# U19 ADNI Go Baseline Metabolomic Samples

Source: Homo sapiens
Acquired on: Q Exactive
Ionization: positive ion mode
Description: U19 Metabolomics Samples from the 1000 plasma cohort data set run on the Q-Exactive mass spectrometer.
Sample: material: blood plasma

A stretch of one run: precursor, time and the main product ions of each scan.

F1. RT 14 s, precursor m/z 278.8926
62.9824	6
80.9484	100
82.9454	48
90.9771	11
96.9222	11
104.9925	16
120.0033	20
150.0136	4
160.0343	22
162.0500	55
164.0292	66
177.0607	7
219.0568	7
219.0826	4
220.0666	23
221.0506	17
234.9810	13
244.1178	4
262.1282	10

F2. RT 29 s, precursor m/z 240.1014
74.0241	4
80.9485	6
81.0706	4
89.0602	4
127.1118	4
128.0454	5
151.0961	3
151.9833	6
153.0545	4
168.2019	4
172.8327	5
181.1783	4
240.1016	100
